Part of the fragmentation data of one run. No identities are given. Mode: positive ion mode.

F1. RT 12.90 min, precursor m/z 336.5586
ProductMz,Rel. Int.
123.1166,0.30
136.0595,0.28
140.1067,0.19
143.0954,0.17
145.0505,0.11
148.0618,0.28
184.1320,0.11
202.1070,0.67
204.1229,1.00
245.1540,0.13
250.8462,0.17
285.1841,0.11
324.2147,0.14
334.7316,0.13

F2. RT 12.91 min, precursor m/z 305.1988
ProductMz,Rel. Int.
81.0714,0.11
123.1171,0.44
143.0953,0.26
145.0486,0.19
159.0653,0.09
184.1350,0.15
202.1084,1.00
216.1227,0.36
227.1365,0.13
228.1234,0.10
243.1473,0.19
245.1474,0.25
250.1565,0.23
284.1873,0.16

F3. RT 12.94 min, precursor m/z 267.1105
ProductMz,Rel. Int.
123.1177,0.12
143.0943,0.18
145.0480,0.09
184.1320,0.08
190.1243,0.05
202.1071,0.34
203.1099,0.03
216.1247,0.11
227.1446,0.04
228.1295,0.03
243.1452,0.08
245.1495,0.17
250.1578,0.11
267.1100,1.00

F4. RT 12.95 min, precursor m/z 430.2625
ProductMz,Rel. Int.
123.1161,0.20
143.0921,0.17
145.0474,0.17
175.0931,0.14
184.1352,0.14
202.1072,1.00
216.1270,0.16
245.1524,0.24
284.6889,0.46
285.1843,0.51
327.1877,0.19
342.0204,0.43
346.1557,0.20
367.2480,0.15

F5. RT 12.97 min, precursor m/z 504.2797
ProductMz,Rel. Int.
123.1176,0.02
159.0663,0.02
176.0934,0.01
189.0768,0.02
216.1232,0.23
242.1365,0.01
250.1238,0.01
290.1604,0.28
298.1948,0.01
372.2413,0.01
504.2763,1.00

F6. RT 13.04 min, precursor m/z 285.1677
ProductMz,Rel. Int.
123.1182,0.10
143.0955,0.07
145.0533,0.06
147.0647,0.05
165.0760,0.04
197.0447,0.03
202.1069,0.19
203.1130,0.04
216.1243,0.03
223.0896,0.07
243.1480,0.05
245.1535,0.04
249.1085,0.05
267.1141,1.00

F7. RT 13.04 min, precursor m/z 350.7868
ProductMz,Rel. Int.
123.1190,0.34
143.0944,0.32
145.0513,0.15
184.1376,0.18
193.1391,0.13
202.1079,1.00
216.1211,0.20
227.1380,0.18
245.1542,0.18
250.1549,0.17
284.1870,0.25
284.6900,0.17
285.1843,0.29
324.2169,0.20

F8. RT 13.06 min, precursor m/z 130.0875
ProductMz,Rel. Int.
61.0309,0.29
89.0613,1.00

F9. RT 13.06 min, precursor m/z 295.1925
ProductMz,Rel. Int.
81.0731,0.14
84.0779,0.11
123.1185,0.42
143.0944,0.31
145.0525,0.30
184.1322,0.20
202.1094,1.00
216.1252,0.33
227.1409,0.15
243.1503,0.20
245.1512,0.29
250.1593,0.17
284.1832,0.17
285.1860,0.13

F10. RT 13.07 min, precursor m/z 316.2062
ProductMz,Rel. Int.
81.0706,0.14
123.1154,0.45
143.0934,0.19
145.0492,0.21
202.1046,1.00
203.1110,0.16
216.1226,0.30
227.1365,0.16
228.1240,0.10
243.1467,0.14
245.1481,0.17
246.1332,0.18
285.1749,0.15
302.1982,0.16

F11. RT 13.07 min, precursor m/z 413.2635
ProductMz,Rel. Int.
123.1159,0.33
143.0936,0.28
184.1335,0.16
202.1088,1.00
216.1246,0.32
245.1487,0.17
284.6855,0.24
285.1862,0.51
341.2262,0.19
356.2213,0.25
384.7314,0.28
385.2398,0.16
402.2112,0.17
406.2621,0.17

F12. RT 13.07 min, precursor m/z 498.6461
ProductMz,Rel. Int.
123.1163,0.10
159.0650,0.07
202.1069,0.17
216.1234,0.83
242.1380,0.05
284.1836,0.14
284.6844,0.32
285.1823,0.07
291.1956,0.14
298.2032,0.10
391.7448,1.00
392.2467,0.07
450.2870,0.08
485.2845,0.43

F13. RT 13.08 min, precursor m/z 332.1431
ProductMz,Rel. Int.
123.1175,0.51
143.0959,0.39
145.0506,0.27
159.0672,0.12
184.1355,0.14
202.1080,1.00
216.1242,0.52
227.1413,0.22
243.1494,0.20
245.1527,0.20
250.1576,0.18
284.1883,0.17
285.1845,0.18
324.2191,0.15

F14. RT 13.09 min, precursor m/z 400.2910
ProductMz,Rel. Int.
89.0604,0.03
117.0911,0.08
123.1169,0.03
133.0857,0.10
161.1206,0.13
177.1128,0.07
202.1063,0.06
221.1411,0.03
250.1514,0.03
284.1803,0.03
311.2007,0.06
355.2307,0.78
400.2883,1.00

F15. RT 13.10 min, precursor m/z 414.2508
ProductMz,Rel. Int.
123.1173,0.04
159.0690,0.02
200.1287,0.14
202.1098,0.02
216.1220,0.38
242.1363,0.02
414.2482,1.00

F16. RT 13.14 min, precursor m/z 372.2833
ProductMz,Rel. Int.
89.0605,0.08
117.0915,0.14
133.0865,0.17
161.1172,0.15
177.1125,0.11
193.1396,0.12
265.1622,0.10
266.9994,0.07
267.9991,0.18
302.1979,0.08
346.1505,0.07
355.2343,1.00
356.0718,0.40
360.1660,0.13

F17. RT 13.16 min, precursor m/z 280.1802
ProductMz,Rel. Int.
120.0572,0.15
123.1162,0.12
143.0933,0.08
145.0504,0.11
149.0223,0.55
150.0274,0.64
171.1260,0.08
188.9869,0.18
202.1126,1.00
203.1134,0.07
206.0894,0.08
227.1584,0.10
234.0188,0.30
280.1804,0.72

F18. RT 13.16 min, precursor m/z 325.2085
ProductMz,Rel. Int.
81.0733,0.14
123.1165,0.68
143.0957,0.45
190.1242,0.13
202.1048,1.00
203.1043,0.15
223.0129,0.16
228.0236,0.40
243.1487,0.12
245.1475,0.41
260.1173,0.13
279.1530,0.13
285.1904,0.31
325.2130,0.78

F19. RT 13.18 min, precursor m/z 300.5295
ProductMz,Rel. Int.
81.0714,0.11
123.1177,0.51
143.0958,0.27
145.0525,0.19
184.1315,0.12
202.1060,1.00
203.1086,0.09
216.1228,0.27
227.1425,0.13
243.1472,0.18
245.1516,0.27
250.1551,0.22
284.1860,0.18
285.1898,0.10

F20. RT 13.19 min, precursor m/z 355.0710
ProductMz,Rel. Int.
73.0505,0.09
73.0663,0.05
89.0619,0.07
117.0906,0.07
123.1193,0.06
133.0853,0.07
202.1082,0.12
213.1574,0.08
267.0012,0.50
270.0947,0.07
297.1169,0.09
314.0907,0.26
337.1769,0.07
355.0726,1.00

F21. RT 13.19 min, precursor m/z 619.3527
ProductMz,Rel. Int.
122.0540,0.03
166.1623,0.04
216.1208,0.05
367.2561,0.14
581.3763,1.00
583.3685,0.06
583.3907,0.13
619.3463,0.19

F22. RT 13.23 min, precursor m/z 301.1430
ProductMz,Rel. Int.
89.0600,0.06
107.0260,0.08
133.0863,0.12
143.0970,0.03
151.0522,0.13
195.0774,0.09
202.1108,0.08
213.1613,1.00
243.1444,0.04
283.1006,0.04
284.1331,0.10
284.1576,0.05
301.1435,0.21

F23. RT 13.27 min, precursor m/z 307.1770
ProductMz,Rel. Int.
123.1179,0.34
143.0947,0.26
145.0510,0.13
202.1068,1.00
203.1138,0.13
219.1586,0.18
228.1272,0.16
233.0782,0.16
271.1550,0.43
284.1868,0.23
287.1054,0.48
289.1084,0.13
289.1615,0.26
302.1956,0.25

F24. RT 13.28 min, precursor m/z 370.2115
ProductMz,Rel. Int.
123.1166,0.39
143.0939,0.23
145.0502,0.18
159.0642,0.65
184.1354,0.16
202.1077,1.00
216.1250,0.23
245.1458,0.12
284.1855,0.27
284.6856,0.18
285.1908,0.16
302.1997,0.13
324.2139,0.15
353.1805,0.13

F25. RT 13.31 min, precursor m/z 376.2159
ProductMz,Rel. Int.
123.1182,0.36
143.0951,0.37
145.0511,0.16
202.1092,1.00
216.1219,0.27
235.1091,0.23
256.8288,0.20
284.1830,0.16
284.6901,0.16
304.8384,0.23
315.1784,0.16
322.1766,0.23
346.1542,0.40
376.2161,0.51

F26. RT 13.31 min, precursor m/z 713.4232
ProductMz,Rel. Int.
123.1167,0.02
159.0654,0.01
166.1606,0.01
216.1242,0.30
242.1393,0.01
285.1841,0.02
298.2033,0.23
367.2655,0.01
459.2746,0.01
499.3036,0.25
525.3206,0.01
581.3804,0.02
713.4259,1.00

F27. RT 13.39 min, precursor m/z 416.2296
ProductMz,Rel. Int.
73.0671,0.04
89.0609,0.06
117.0919,0.10
123.1168,0.02
133.0858,0.13
161.1174,0.10
177.1125,0.08
202.1072,0.02
216.1229,0.02
221.1403,0.03
311.2054,0.02
355.2369,0.02
399.2614,0.55
416.2286,1.00

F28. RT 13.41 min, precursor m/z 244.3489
ProductMz,Rel. Int.
129.1191,0.16
130.0900,0.65
153.0674,1.00
198.1227,0.81
198.1842,0.62
202.9998,0.82
209.1098,0.83
226.0551,0.43

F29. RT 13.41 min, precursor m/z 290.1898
ProductMz,Rel. Int.
123.1152,0.29
143.0973,0.27
145.0474,0.27
184.1360,0.09
188.1288,1.00
188.1610,0.11
202.1071,0.46
209.1519,0.10
217.1283,0.28
243.1465,0.20
244.1828,0.10
245.1292,0.79
245.1484,0.15
284.1747,0.24

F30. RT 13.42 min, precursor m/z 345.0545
ProductMz,Rel. Int.
123.1133,0.05
143.0957,0.04
202.1109,0.11
245.1509,0.03
299.0474,1.00
301.0678,0.08
302.2078,0.04
317.0637,0.07
345.0552,0.29

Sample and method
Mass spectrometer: TripleTOF 5600
Preparation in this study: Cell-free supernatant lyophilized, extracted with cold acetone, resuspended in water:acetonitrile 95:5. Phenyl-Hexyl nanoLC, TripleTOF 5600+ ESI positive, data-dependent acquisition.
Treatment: 5.13 M NaCl
Material: culture medium
Method: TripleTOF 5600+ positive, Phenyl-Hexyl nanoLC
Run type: medium control
Project: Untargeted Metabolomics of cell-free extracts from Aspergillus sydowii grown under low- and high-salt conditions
